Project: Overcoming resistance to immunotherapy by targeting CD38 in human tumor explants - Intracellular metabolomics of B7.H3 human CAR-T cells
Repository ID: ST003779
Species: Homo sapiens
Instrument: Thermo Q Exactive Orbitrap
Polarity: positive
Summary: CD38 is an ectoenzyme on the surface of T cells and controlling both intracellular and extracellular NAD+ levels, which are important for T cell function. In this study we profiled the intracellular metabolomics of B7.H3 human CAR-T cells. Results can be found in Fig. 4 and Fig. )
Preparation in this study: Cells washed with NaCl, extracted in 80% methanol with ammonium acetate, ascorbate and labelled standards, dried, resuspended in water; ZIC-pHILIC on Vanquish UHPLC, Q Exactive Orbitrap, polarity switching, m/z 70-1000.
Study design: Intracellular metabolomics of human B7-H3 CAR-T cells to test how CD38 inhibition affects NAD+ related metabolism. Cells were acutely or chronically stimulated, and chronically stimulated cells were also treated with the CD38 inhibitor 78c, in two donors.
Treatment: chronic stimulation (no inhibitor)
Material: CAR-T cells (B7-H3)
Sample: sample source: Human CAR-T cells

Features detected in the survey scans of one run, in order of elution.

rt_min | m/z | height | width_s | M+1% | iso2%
8.80 | 503.052 | 2.2e6 | 13 | - | -
8.80 | 391.053 | 2.0e6 | 14 | - | -
8.80 | 495.063 | 1.6e6 | 16 | - | -
8.80 | 283.050 | 1.6e6 | 14 | - | -
8.80 | 721.055 | 1.3e6 | 16 | - | -
8.80 | 552.061 | 1.2e6 | 13 | 58 | 87
8.80 | 660.064 | 1.1e6 | 13 | - | -
8.80 | 609.057 | 1.0e6 | 9 | - | -
8.80 | 658.067 | 9.5e5 | 14 | - | -
8.80 | 79.229 | 6.9e5 | 15 | - | -
8.80 | 505.049 | 6.8e5 | 15 | - | -
8.80 | 603.066 | 6.7e5 | 14 | - | -
8.80 | 79.451 | 5.9e5 | 14 | - | -
8.80 | 79.007 | 5.9e5 | 14 | - | -
8.80 | 556.054 | 5.6e5 | 9 | - | -
8.80 | 79.228 | 5.5e5 | 13 | - | -
8.80 | 79.006 | 4.5e5 | 13 | - | -
8.80 | 79.450 | 4.3e5 | 12 | - | -
8.80 | 874.074 | 4.1e5 | 3 | 46 | 64
8.80 | 664.057 | 3.9e5 | 12 | - | -
8.80 | 445.054 | 3.7e5 | 9 | - | -
8.80 | 723.052 | 3.2e5 | 12 | - | -
8.80 | 397.045 | 3.2e5 | 10 | - | -
8.80 | 339.048 | 3.1e5 | 8 | - | -
8.80 | 78.785 | 2.9e5 | 13 | - | -
8.80 | 79.672 | 2.5e5 | 12 | - | -
8.80 | 500.054 | 2.4e5 | 14 | - | -
8.80 | 230.047 | 2.3e5 | 12 | - | -
8.82 | 442.059 | 2.0e6 | 15 | - | -
8.82 | 395.048 | 1.1e6 | 14 | - | -
8.82 | 310.113 | 5.3e5 | 7 | - | -
8.82 | 207.098 | 4.2e5 | 13 | - | -
8.82 | 250.112 | 2.8e5 | 7 | - | -
8.82 | 292.103 | 2.7e5 | 15 | - | -
8.84 | 366.133 | 2.3e6 | 9 | - | -
8.84 | 78.067 | 2.0e6 | 8 | - | -
8.84 | 74.060 | 1.2e6 | 7 | - | -
8.84 | 147.077 | 1.1e6 | 25 | - | -
8.84 | 293.098 | 7.5e5 | 14 | - | -
8.84 | 466.058 | 6.4e5 | 5 | - | -
